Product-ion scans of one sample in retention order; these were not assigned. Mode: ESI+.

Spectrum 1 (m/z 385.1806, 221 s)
133.1038 [32], 178.1199 [173], 183.1491 [106], 185.1497 [38], 193.1333 [31], 205.1317 [999], 206.1307 [126], 211.1349 [31], 383.2072 [65]

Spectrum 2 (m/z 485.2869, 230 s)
337.2488 [901], 412.2892 [843], 413.2888 [999], 430.2949 [663], 448.2974 [827], 466.3085 [598], 467.3209 [893], 470.2831 [614], 483.2607 [549], 485.2875 [835]

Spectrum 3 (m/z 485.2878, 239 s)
197.1310 [357], 227.1437 [405], 337.2528 [414], 338.2525 [411], 412.2855 [999], 413.2702 [528], 430.2945 [560], 448.2999 [409], 466.3194 [473], 470.2857 [583]

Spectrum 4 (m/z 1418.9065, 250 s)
430.2972 [138], 448.3030 [57], 466.3152 [121], 467.3181 [64], 488.2979 [999], 489.3007 [240], 953.6049 [366], 954.6130 [237], 955.6136 [106], 969.5713 [102]

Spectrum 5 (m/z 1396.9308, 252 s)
412.2845 [513], 430.2956 [677], 431.2996 [166], 448.3042 [637], 449.3099 [214], 466.3151 [999], 467.3178 [388], 931.6246 [671], 932.6285 [493], 933.6360 [186]

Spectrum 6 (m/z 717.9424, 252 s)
319.2390 [174], 412.2836 [999], 413.2854 [246], 430.2933 [254], 448.3036 [193], 466.3146 [456], 467.3243 [193], 504.2638 [979], 505.2638 [511], 717.9463 [483]

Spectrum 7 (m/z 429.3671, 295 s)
116.0689 [277], 119.0884 [89], 131.0840 [82], 301.9832 [58], 314.8991 [57], 353.2974 [87], 370.2904 [102], 371.2950 [60], 411.3221 [57], 429.3684 [999]

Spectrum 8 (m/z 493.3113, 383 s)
171.0652 [115], 381.1902 [61], 404.0241 [81], 419.1806 [53], 447.2656 [83], 493.3146 [999]

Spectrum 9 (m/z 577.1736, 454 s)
490.1621 [153], 506.1563 [116], 517.1611 [152], 518.1589 [228], 534.1547 [678], 535.1617 [381], 536.1597 [128], 546.1617 [157], 549.1750 [179], 577.1761 [999]

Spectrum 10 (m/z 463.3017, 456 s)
127.0347 [45], 215.0967 [80], 301.1453 [39], 301.9970 [62], 337.1649 [132], 378.1897 [64], 463.3013 [999]

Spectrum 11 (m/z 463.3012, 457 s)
95.0824 [28], 156.0710 [41], 215.0882 [82], 243.1213 [32], 338.1629 [80], 377.1985 [78], 378.1870 [50], 416.2099 [34], 428.7406 [40], 463.3028 [999]

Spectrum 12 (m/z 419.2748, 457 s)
111.0392 [121], 140.0585 [73], 251.0069 [79], 293.1346 [120], 377.2594 [72], 417.2368 [69], 419.2778 [999]

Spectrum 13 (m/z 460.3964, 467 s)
127.0410 [320], 177.1148 [329], 227.1258 [125], 315.1792 [332], 337.1761 [128], 430.3728 [225], 441.3228 [282], 442.3153 [119], 458.3431 [225], 460.3969 [999]

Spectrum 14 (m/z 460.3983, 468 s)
113.0644 [265], 142.0590 [222], 315.1819 [421], 325.3245 [226], 337.1624 [340], 377.2020 [363], 441.3192 [554], 442.3312 [398], 458.3532 [234], 460.3984 [999]

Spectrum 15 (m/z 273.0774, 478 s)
99.0419 [69], 183.0531 [75], 191.0551 [51], 198.0611 [149], 218.0836 [50], 228.0795 [48], 235.0662 [60], 236.0780 [73], 244.0754 [123], 273.0784 [999]

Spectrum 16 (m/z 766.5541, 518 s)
136.0485 [48], 204.0933 [33], 321.1053 [47], 355.2917 [48], 355.7904 [55], 565.6943 [47], 595.8680 [52], 764.5247 [33], 766.5566 [999]

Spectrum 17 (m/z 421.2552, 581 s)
125.0591 [110], 153.0548 [169], 164.0359 [47], 171.0651 [47], 171.1411 [56], 172.1394 [58], 309.1346 [38], 310.0576 [42], 330.0945 [44], 421.2555 [999]

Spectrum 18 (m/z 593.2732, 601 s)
460.2196 [151], 462.2300 [103], 505.2208 [103], 530.3467 [135], 533.2550 [383], 534.2516 [315], 590.3680 [125], 591.3648 [151], 591.4977 [106], 593.2770 [999]

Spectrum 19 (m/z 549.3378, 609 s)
208.0695 [67], 331.2164 [108], 371.0948 [74], 377.1919 [96], 413.3481 [79], 437.2092 [68], 489.3233 [82], 522.2589 [68], 546.3719 [87], 549.3399 [999]

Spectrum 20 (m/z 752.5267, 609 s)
140.0315 [228], 141.0408 [87], 158.0448 [139], 176.0553 [999], 176.1184 [95], 177.0616 [97], 244.1570 [75], 559.4732 [92], 750.5027 [90], 752.5312 [342]

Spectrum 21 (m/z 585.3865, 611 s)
421.2625 [467], 422.2576 [467], 457.2383 [765], 483.2207 [457], 486.2313 [462], 511.2205 [447], 513.2280 [765], 529.2289 [482], 545.2525 [631], 585.3866 [999]

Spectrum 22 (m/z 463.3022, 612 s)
183.8450 [42], 351.1777 [97], 371.6524 [47], 461.2080 [32], 463.3027 [999]

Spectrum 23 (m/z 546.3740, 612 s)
179.0697 [491], 189.0533 [544], 207.0648 [620], 225.0788 [526], 227.0824 [502], 336.1756 [502], 377.1958 [999], 437.2274 [762], 489.3177 [532], 546.3768 [727]

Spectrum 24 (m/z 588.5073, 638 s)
126.0712 [54], 147.1142 [37], 173.1198 [55], 175.1479 [74], 198.1353 [37], 309.1941 [54], 493.3691 [38], 570.5052 [42], 586.4236 [62], 588.5105 [999]

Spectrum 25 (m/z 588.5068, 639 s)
189.1327 [51], 234.2011 [67], 249.1921 [75], 253.1929 [69], 321.2768 [66], 493.3576 [159], 546.4859 [64], 585.4249 [130], 588.5082 [999]

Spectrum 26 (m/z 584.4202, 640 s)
95.0864 [424], 105.0704 [413], 133.1033 [390], 145.1004 [428], 157.1017 [725], 183.1208 [393], 196.1271 [524], 222.1432 [378], 492.3590 [779], 584.4210 [999]

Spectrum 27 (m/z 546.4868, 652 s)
151.0724 [431], 161.0575 [958], 179.0701 [826], 183.0660 [527], 189.0506 [336], 207.0653 [831], 225.0735 [513], 355.2177 [509], 489.3122 [899], 546.4855 [999]

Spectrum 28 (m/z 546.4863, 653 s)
161.0576 [324], 179.0712 [311], 183.0692 [467], 207.0666 [653], 208.0669 [385], 225.0746 [999], 377.1898 [311], 543.3877 [303], 544.3915 [597], 546.4854 [822]

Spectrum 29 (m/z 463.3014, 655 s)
136.0741 [45], 147.1216 [48], 161.0506 [51], 239.0532 [33], 351.1757 [56], 352.1850 [33], 461.3629 [33], 463.3019 [999]

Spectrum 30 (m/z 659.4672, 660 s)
133.0750 [79], 182.0856 [80], 279.1350 [57], 330.0160 [78], 336.2522 [76], 375.1974 [59], 477.1804 [102], 656.6222 [88], 657.4395 [84], 659.4708 [999]

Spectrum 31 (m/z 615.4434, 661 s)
135.1132 [68], 186.1521 [57], 613.3232 [47], 613.4066 [49], 615.4413 [999]

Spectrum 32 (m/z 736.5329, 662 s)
104.0308 [70], 113.0223 [68], 140.0345 [161], 158.0441 [170], 176.0552 [999], 177.0584 [61], 380.3163 [115], 439.3914 [74], 733.4724 [62], 736.5330 [186]

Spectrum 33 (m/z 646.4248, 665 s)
223.0974 [133], 234.1493 [98], 241.1100 [96], 262.1416 [196], 362.1663 [87], 584.3856 [187], 586.4077 [166], 587.4061 [85], 644.4142 [999], 646.4263 [793]

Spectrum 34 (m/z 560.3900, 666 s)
151.0806 [225], 166.0958 [159], 179.0702 [510], 197.0815 [358], 257.1029 [342], 279.0855 [157], 448.2624 [185], 547.4722 [180], 558.3781 [381], 560.3898 [999]

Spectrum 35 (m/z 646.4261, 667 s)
223.0956 [142], 234.1481 [152], 246.1459 [213], 472.2643 [149], 474.2773 [194], 477.2529 [131], 532.3027 [161], 533.3069 [154], 644.4117 [638], 646.4283 [999]

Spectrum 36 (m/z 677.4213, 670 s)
280.0944 [66], 375.1338 [63], 505.2744 [142], 506.2776 [89], 617.4023 [276], 618.4045 [114], 674.4645 [81], 675.4398 [61], 675.4782 [79], 677.4238 [999]

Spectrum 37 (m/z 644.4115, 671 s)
223.0975 [202], 234.1493 [290], 262.1415 [211], 280.1542 [244], 472.2710 [334], 477.3177 [339], 584.3947 [256], 641.4465 [196], 642.4520 [176], 644.4131 [999]

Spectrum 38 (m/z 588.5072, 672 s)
135.0413 [564], 181.0549 [721], 189.0560 [777], 209.0809 [777], 225.0726 [555], 349.1309 [527], 383.2027 [638], 439.2733 [583], 479.2638 [601], 588.5028 [999]

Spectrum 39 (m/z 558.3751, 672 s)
181.1235 [142], 234.1116 [125], 236.1257 [166], 334.1223 [118], 336.1415 [176], 388.2472 [120], 446.2520 [296], 447.2581 [128], 448.2636 [139], 558.3777 [999]

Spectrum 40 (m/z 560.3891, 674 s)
179.0701 [230], 197.0824 [291], 236.1303 [283], 254.1383 [159], 305.1714 [345], 388.2459 [213], 446.2508 [167], 500.3710 [207], 558.3771 [983], 560.3941 [999]

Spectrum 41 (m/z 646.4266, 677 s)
216.1402 [170], 234.1485 [174], 262.1438 [171], 280.1543 [134], 414.2616 [154], 474.2831 [248], 526.3886 [126], 586.4069 [291], 644.4090 [125], 646.4289 [999]

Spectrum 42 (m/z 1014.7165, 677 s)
477.3178 [183], 478.3192 [105], 558.3740 [280], 559.3801 [102], 560.3174 [47], 560.3899 [999], 561.3951 [261], 562.3960 [85], 563.3544 [143], 564.3592 [69]

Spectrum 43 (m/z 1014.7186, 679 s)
477.3133 [129], 478.3296 [119], 500.3720 [98], 555.4079 [105], 558.3828 [95], 560.3934 [999], 561.3923 [363], 562.3984 [137], 563.3531 [112], 564.3633 [74]

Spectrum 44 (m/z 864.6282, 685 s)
413.2654 [145], 472.3325 [115], 474.3561 [999], 475.3564 [320], 476.3602 [129], 477.3190 [468], 478.3246 [225], 495.2992 [155], 496.3002 [78], 861.7299 [68]

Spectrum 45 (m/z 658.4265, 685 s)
228.1390 [118], 246.1452 [156], 274.1420 [91], 292.1524 [192], 310.1656 [94], 426.2579 [86], 486.2856 [97], 546.2996 [94], 598.4080 [187], 658.4277 [999]

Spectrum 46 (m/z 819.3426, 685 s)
429.2349 [44], 429.3008 [44], 517.1497 [49], 545.1498 [91], 546.1559 [999], 547.1625 [437], 548.1613 [82], 550.1371 [107], 737.6420 [59], 819.3442 [385]

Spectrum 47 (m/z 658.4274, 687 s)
219.1391 [79], 228.1371 [117], 246.1519 [135], 274.1443 [141], 275.1473 [128], 292.1555 [167], 374.1583 [80], 486.2808 [117], 598.4056 [89], 658.4268 [999]

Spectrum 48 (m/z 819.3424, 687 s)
518.1570 [43], 519.1702 [43], 529.1514 [49], 545.1516 [96], 546.1577 [999], 547.1618 [437], 548.1583 [94], 550.1375 [64], 551.1377 [38], 819.3461 [486]

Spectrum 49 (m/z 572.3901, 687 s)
175.1133 [69], 202.1235 [112], 248.1285 [96], 266.1374 [105], 400.2436 [79], 460.2632 [75], 461.2658 [73], 512.3712 [83], 569.4270 [91], 572.3934 [999]

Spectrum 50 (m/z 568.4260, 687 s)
145.1032 [454], 174.1295 [373], 202.1214 [389], 230.1168 [386], 248.1247 [580], 266.1373 [648], 400.2442 [675], 476.3654 [413], 477.3669 [346], 568.4311 [999]

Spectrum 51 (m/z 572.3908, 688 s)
175.1087 [48], 202.1232 [136], 220.1315 [67], 248.1289 [88], 266.1400 [68], 400.2412 [136], 460.2690 [105], 461.2714 [71], 512.3669 [61], 572.3922 [999]

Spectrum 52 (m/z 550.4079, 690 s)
174.1264 [207], 175.1121 [163], 202.1225 [535], 220.1337 [268], 248.1301 [999], 249.1305 [184], 266.1389 [700], 267.1428 [185], 378.2631 [295], 379.2624 [143]

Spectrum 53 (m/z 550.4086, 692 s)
174.1270 [121], 175.1116 [150], 202.1219 [400], 203.1177 [120], 225.1257 [145], 248.1275 [999], 266.1402 [437], 267.1426 [127], 378.2651 [282], 467.3859 [129]

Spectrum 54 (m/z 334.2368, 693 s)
128.1082 [211], 139.1188 [215], 177.0727 [260], 177.1571 [173], 228.7551 [226], 240.2764 [177], 272.8810 [332], 303.3004 [347], 321.3183 [999], 332.3328 [894]

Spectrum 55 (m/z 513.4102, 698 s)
164.0975 [63], 347.1708 [92], 413.2637 [46], 511.2101 [97], 511.2731 [52], 511.3623 [186], 513.4126 [999]

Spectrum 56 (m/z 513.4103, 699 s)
177.0870 [21], 435.2264 [19], 466.8406 [32], 489.8228 [29], 511.0256 [30], 511.2612 [21], 511.3607 [358], 511.8217 [29], 513.4117 [999]

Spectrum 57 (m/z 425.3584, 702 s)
375.0569 [37], 423.2260 [55], 423.3441 [27], 425.3595 [999]

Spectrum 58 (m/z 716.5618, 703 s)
117.0860 [455], 163.1197 [331], 321.1287 [248], 546.8391 [343], 577.5274 [360], 608.3774 [236], 713.4512 [384], 714.5201 [473], 714.6436 [242], 716.5629 [999]

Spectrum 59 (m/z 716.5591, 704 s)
74.0180 [293], 146.1158 [651], 147.0808 [651], 159.1219 [318], 215.1447 [323], 275.1227 [283], 291.2357 [363], 335.1812 [298], 431.9590 [288], 716.5647 [999]

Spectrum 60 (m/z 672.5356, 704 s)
133.0818 [280], 205.0871 [451], 237.0721 [327], 279.0875 [582], 529.3756 [272], 562.3365 [468], 563.3362 [264], 617.4104 [280], 670.6431 [459], 672.5355 [999]

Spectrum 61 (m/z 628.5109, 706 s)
312.3028 [337], 313.2009 [310], 315.1786 [331], 322.1602 [505], 485.3539 [304], 611.4871 [402], 625.2996 [554], 625.3522 [326], 626.9618 [315], 628.5145 [999]

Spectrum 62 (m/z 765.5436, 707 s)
161.1201 [71], 233.1707 [92], 236.1446 [69], 265.1060 [67], 380.3192 [111], 440.3920 [82], 703.4197 [66], 761.5881 [133], 763.4586 [122], 765.5468 [999]

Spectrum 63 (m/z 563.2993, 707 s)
201.1727 [90], 433.1974 [94], 435.2541 [172], 447.2128 [217], 507.2737 [96], 534.2718 [100], 535.2748 [185], 536.3138 [110], 561.3918 [106], 563.3007 [999]

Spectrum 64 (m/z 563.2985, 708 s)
435.2487 [86], 447.2101 [141], 463.2508 [61], 489.2674 [84], 508.2886 [62], 535.2903 [142], 536.2744 [97], 560.3746 [64], 561.3994 [59], 563.3013 [999]

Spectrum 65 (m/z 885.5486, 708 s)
146.1133 [84], 473.2349 [93], 515.2508 [120], 550.2469 [82], 575.2589 [478], 593.2668 [98], 608.2560 [87], 609.2716 [178], 610.2663 [110], 885.5526 [999]

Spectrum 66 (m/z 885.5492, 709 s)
146.1203 [116], 515.2462 [284], 547.2756 [122], 575.2606 [353], 576.2670 [151], 591.2549 [123], 592.2519 [171], 608.2762 [121], 609.2680 [247], 885.5508 [999]

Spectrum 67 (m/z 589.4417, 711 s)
156.0747 [32], 165.0546 [29], 167.0721 [38], 195.0668 [37], 213.0750 [97], 243.1221 [41], 421.2583 [49], 533.3730 [37], 587.4158 [31], 589.4438 [999]

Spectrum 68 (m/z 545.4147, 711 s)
155.0718 [30], 199.0949 [34], 347.1707 [51], 419.2731 [58], 420.2784 [56], 542.3059 [27], 543.3904 [77], 545.4173 [999]

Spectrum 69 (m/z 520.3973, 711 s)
190.1238 [79], 191.1104 [151], 209.1145 [146], 250.1412 [224], 279.1342 [73], 296.1510 [84], 397.2929 [71], 408.2793 [160], 409.2729 [76], 520.3993 [999]

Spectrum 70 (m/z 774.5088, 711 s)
184.0711 [101], 277.1074 [108], 288.1605 [136], 295.1167 [156], 334.1652 [260], 602.3679 [124], 712.4764 [103], 714.4937 [163], 772.4929 [219], 774.5139 [999]

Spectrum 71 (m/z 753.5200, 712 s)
253.0695 [143], 335.1684 [121], 584.3685 [94], 588.4885 [106], 606.4658 [187], 624.4823 [148], 625.4937 [157], 698.4412 [109], 710.3828 [92], 753.5197 [999]

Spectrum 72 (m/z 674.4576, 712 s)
186.0827 [152], 294.1327 [230], 335.2208 [364], 391.2806 [220], 421.2514 [230], 422.2547 [183], 477.3206 [157], 670.6204 [154], 672.5415 [362], 674.4579 [999]

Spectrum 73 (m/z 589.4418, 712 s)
149.0592 [27], 167.0705 [39], 193.0460 [39], 195.0629 [57], 213.0759 [85], 269.1414 [33], 421.2491 [43], 463.3001 [57], 533.3746 [42], 589.4422 [999]

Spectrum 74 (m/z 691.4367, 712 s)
205.0864 [222], 233.0832 [103], 251.0918 [336], 252.0929 [83], 325.1644 [123], 519.2943 [91], 631.4136 [171], 688.4777 [82], 689.4822 [93], 691.4396 [999]

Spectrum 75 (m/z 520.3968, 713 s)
149.0918 [70], 190.1212 [97], 191.1094 [158], 194.1211 [72], 250.1448 [305], 251.1479 [158], 260.1314 [72], 278.1379 [128], 296.1485 [121], 520.3981 [999]

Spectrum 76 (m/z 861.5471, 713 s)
163.1125 [285], 415.1744 [999], 416.1805 [372], 471.2375 [867], 527.2987 [816], 528.3038 [297], 693.3623 [568], 694.3623 [397], 749.4250 [583], 861.5491 [366]

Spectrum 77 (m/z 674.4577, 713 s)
230.1139 [155], 294.1308 [257], 335.2183 [216], 391.2829 [330], 421.2549 [367], 423.2626 [153], 671.4655 [207], 672.4730 [228], 672.5412 [367], 674.4598 [999]

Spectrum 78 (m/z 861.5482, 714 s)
415.1744 [974], 416.1804 [291], 471.2385 [999], 472.2406 [356], 527.3010 [741], 637.3021 [356], 693.3643 [553], 731.4165 [329], 749.4266 [460], 750.4267 [280]

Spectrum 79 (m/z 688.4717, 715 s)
187.0778 [156], 205.0864 [374], 233.0824 [346], 251.0915 [999], 252.0934 [154], 269.1019 [248], 519.2912 [228], 576.3568 [245], 631.4155 [245], 688.4711 [701]

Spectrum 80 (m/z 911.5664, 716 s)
259.1693 [242], 415.1768 [786], 471.2401 [747], 527.2989 [757], 563.2263 [184], 657.3449 [201], 693.3575 [413], 749.4262 [899], 805.4815 [213], 911.5699 [999]

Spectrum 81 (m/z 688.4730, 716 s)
187.0746 [137], 205.0851 [264], 223.0954 [158], 233.0799 [183], 251.0917 [999], 269.1030 [433], 519.2922 [215], 631.4194 [222], 686.4548 [205], 688.4767 [416]

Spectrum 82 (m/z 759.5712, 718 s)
280.2180 [104], 298.2354 [85], 316.2400 [84], 423.2070 [86], 535.3219 [143], 598.4977 [87], 647.4459 [313], 648.4543 [140], 649.4628 [94], 759.5760 [999]

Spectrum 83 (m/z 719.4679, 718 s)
378.3088 [189], 421.1485 [99], 494.2288 [91], 533.2745 [96], 607.3359 [114], 716.5255 [151], 717.4842 [95], 717.5384 [92], 717.6118 [178], 719.4681 [999]

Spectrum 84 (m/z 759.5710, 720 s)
164.0607 [109], 252.2304 [106], 298.2379 [108], 311.2601 [125], 348.3133 [110], 535.3249 [123], 575.5139 [115], 598.5055 [128], 647.4477 [376], 759.5756 [999]

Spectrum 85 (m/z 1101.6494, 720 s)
281.2395 [59], 401.8253 [64], 575.5036 [46], 594.5151 [50], 819.4033 [54], 847.4167 [76], 939.5590 [65], 1043.7823 [73], 1099.6956 [73], 1101.6560 [999]

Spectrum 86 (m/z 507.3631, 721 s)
309.2534 [71], 396.2576 [71], 504.8266 [69], 505.3447 [185], 507.3638 [999]

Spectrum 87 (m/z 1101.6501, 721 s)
311.2651 [60], 312.2556 [42], 339.2834 [54], 394.2582 [51], 575.4957 [47], 605.1923 [54], 605.3918 [114], 606.4137 [63], 848.4332 [46], 1101.6554 [999]

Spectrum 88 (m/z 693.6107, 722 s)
205.0845 [195], 233.0808 [123], 251.0917 [445], 252.0978 [98], 269.1005 [97], 352.2833 [113], 690.4856 [107], 691.4396 [999], 691.5096 [183], 693.6111 [291]

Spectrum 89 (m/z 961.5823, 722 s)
380.1886 [74], 381.1944 [71], 605.4005 [131], 659.3597 [255], 660.3490 [61], 799.5253 [71], 899.5677 [72], 958.5846 [333], 959.5916 [193], 961.5851 [999]

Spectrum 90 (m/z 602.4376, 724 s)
161.0598 [358], 179.0706 [281], 189.0554 [163], 207.0656 [533], 225.0759 [999], 411.2750 [169], 433.2583 [496], 493.2747 [218], 545.3807 [339], 602.4389 [350]

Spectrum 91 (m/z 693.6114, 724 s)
205.0868 [138], 233.0810 [173], 251.0932 [493], 252.0951 [98], 350.2698 [100], 519.2943 [102], 690.4800 [144], 691.4412 [999], 691.5062 [258], 693.6152 [570]

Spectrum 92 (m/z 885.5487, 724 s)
515.2406 [110], 549.2493 [70], 575.2595 [92], 608.2491 [83], 609.2737 [156], 610.2787 [136], 775.5309 [69], 825.5383 [134], 826.5335 [68], 885.5526 [999]

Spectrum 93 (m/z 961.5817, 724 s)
313.2747 [75], 365.1517 [68], 605.4061 [113], 659.3723 [117], 706.3564 [90], 899.6047 [78], 958.5873 [211], 959.6044 [222], 959.7304 [120], 961.5870 [999]

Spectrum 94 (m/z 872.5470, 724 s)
326.1748 [231], 344.1829 [184], 372.1784 [254], 390.1932 [294], 640.3864 [184], 700.3980 [158], 761.4582 [145], 812.5238 [295], 813.5381 [145], 872.5511 [999]

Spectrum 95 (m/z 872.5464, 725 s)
308.1641 [106], 344.1856 [146], 372.1827 [149], 373.1866 [123], 390.1943 [119], 706.6240 [129], 754.5338 [106], 812.5246 [148], 813.5391 [106], 872.5505 [999]

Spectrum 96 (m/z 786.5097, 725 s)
300.1620 [141], 346.1633 [341], 347.1715 [99], 498.3766 [90], 614.3776 [111], 615.4062 [88], 726.4935 [178], 727.5131 [181], 784.5474 [116], 786.5136 [999]

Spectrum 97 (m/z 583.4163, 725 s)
161.0593 [326], 179.0708 [228], 189.0569 [166], 207.0659 [664], 208.0695 [187], 225.0746 [999], 281.1350 [223], 282.1360 [218], 299.1458 [357], 411.2740 [306]

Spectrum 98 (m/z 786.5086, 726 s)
282.1540 [87], 300.1592 [83], 318.1675 [125], 346.1650 [220], 364.1714 [113], 614.3649 [93], 726.4852 [208], 727.5085 [122], 784.5508 [93], 786.5105 [999]

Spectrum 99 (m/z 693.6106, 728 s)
251.0928 [225], 350.2685 [195], 351.2711 [147], 352.2831 [447], 380.3114 [310], 632.4543 [194], 690.4894 [189], 691.4390 [843], 691.5101 [715], 693.6139 [999]

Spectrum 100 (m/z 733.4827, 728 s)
117.0909 [189], 449.2151 [179], 474.3762 [238], 509.2283 [140], 561.3393 [292], 598.5089 [191], 599.5018 [179], 673.4485 [130], 730.5153 [303], 733.4863 [999]

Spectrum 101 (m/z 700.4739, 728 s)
246.1481 [95], 252.2688 [93], 274.1462 [93], 302.1415 [206], 320.1484 [241], 528.3265 [153], 529.3281 [120], 640.4610 [140], 698.5179 [109], 700.4757 [999]

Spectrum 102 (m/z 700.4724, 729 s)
246.1466 [81], 256.1318 [80], 274.1424 [94], 292.1532 [90], 320.1495 [426], 416.2064 [91], 528.3284 [208], 588.3506 [89], 640.4513 [195], 700.4756 [999]

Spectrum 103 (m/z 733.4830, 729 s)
236.1474 [86], 253.0717 [114], 279.0808 [109], 449.2162 [150], 474.3830 [89], 561.3400 [144], 621.3660 [114], 730.5147 [93], 731.5266 [146], 733.4864 [999]

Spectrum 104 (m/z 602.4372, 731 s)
207.0641 [99], 225.0774 [176], 281.1396 [54], 378.1871 [165], 490.3137 [215], 491.3159 [84], 493.2759 [83], 545.3792 [58], 600.4207 [196], 602.4394 [999]

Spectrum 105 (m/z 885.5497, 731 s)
146.1165 [83], 548.2448 [88], 549.2441 [116], 591.2640 [139], 592.2612 [78], 608.2651 [97], 609.2695 [172], 775.5289 [121], 776.5396 [121], 885.5538 [999]

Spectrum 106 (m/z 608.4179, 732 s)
179.0701 [88], 225.0732 [91], 239.0529 [112], 297.0821 [98], 355.0718 [78], 493.2787 [138], 494.2902 [161], 605.4016 [999], 606.4037 [396], 608.4131 [149]

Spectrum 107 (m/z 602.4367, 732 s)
151.0350 [159], 179.0714 [223], 207.0633 [196], 225.0757 [266], 295.1927 [137], 490.3152 [127], 493.2778 [190], 545.3675 [167], 600.4200 [768], 602.4382 [999]

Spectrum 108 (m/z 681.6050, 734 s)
228.1355 [344], 264.2675 [405], 282.2823 [590], 300.2877 [350], 320.1511 [999], 338.2709 [700], 376.2121 [389], 519.3660 [983], 666.6379 [587], 681.6107 [876]

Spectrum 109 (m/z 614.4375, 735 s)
122.0969 [72], 238.1349 [46], 372.1777 [52], 390.1886 [58], 391.1795 [46], 502.3121 [168], 503.3235 [81], 612.3268 [64], 612.5117 [85], 614.4396 [999]

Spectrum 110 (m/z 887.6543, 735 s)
549.2466 [176], 550.2385 [159], 592.2629 [126], 609.2734 [290], 610.2725 [138], 775.5397 [117], 884.6005 [127], 885.5526 [816], 885.6639 [126], 887.6585 [999]

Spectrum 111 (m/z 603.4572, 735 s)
225.0745 [84], 411.2870 [98], 464.2961 [86], 477.3108 [82], 490.3138 [130], 546.3779 [96], 600.4208 [163], 601.4486 [88], 601.4726 [148], 603.4583 [999]

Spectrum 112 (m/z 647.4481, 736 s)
311.0819 [25], 405.1878 [55], 406.2037 [33], 423.1985 [130], 424.2020 [27], 535.3228 [330], 536.3282 [137], 537.3253 [24], 645.4902 [30], 647.4500 [999]

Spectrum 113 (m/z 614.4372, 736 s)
334.1245 [31], 372.1807 [27], 390.1866 [80], 391.1917 [25], 446.2483 [34], 502.3148 [161], 503.3170 [79], 504.3163 [25], 612.5143 [25], 614.4396 [999]

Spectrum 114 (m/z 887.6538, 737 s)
314.1904 [73], 550.2576 [87], 593.2706 [71], 609.2667 [203], 610.2764 [145], 775.5259 [114], 776.5339 [96], 825.5352 [85], 885.5552 [487], 887.6578 [999]

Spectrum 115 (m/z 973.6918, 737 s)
271.0930 [92], 305.0991 [161], 323.1115 [119], 333.1000 [170], 334.1065 [131], 351.1036 [231], 477.2931 [104], 913.6650 [126], 971.6168 [86], 973.6946 [999]

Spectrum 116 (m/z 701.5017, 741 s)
256.1287 [118], 274.1458 [119], 302.1409 [108], 320.1496 [157], 375.1928 [108], 431.2524 [130], 459.3162 [267], 589.3848 [134], 640.4623 [114], 701.5035 [999]

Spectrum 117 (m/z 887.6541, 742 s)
549.2407 [76], 550.2588 [50], 591.2617 [73], 609.2675 [88], 775.5342 [152], 776.5361 [55], 827.5577 [58], 828.5668 [49], 885.5508 [117], 887.6592 [999]

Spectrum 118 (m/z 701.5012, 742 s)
104.9979 [126], 274.1507 [116], 320.1517 [137], 321.1722 [119], 376.2108 [132], 431.2435 [103], 459.3214 [112], 460.3158 [119], 589.3787 [218], 701.5089 [999]

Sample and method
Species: Cyanobacteria
Acquired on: maXis
Preparation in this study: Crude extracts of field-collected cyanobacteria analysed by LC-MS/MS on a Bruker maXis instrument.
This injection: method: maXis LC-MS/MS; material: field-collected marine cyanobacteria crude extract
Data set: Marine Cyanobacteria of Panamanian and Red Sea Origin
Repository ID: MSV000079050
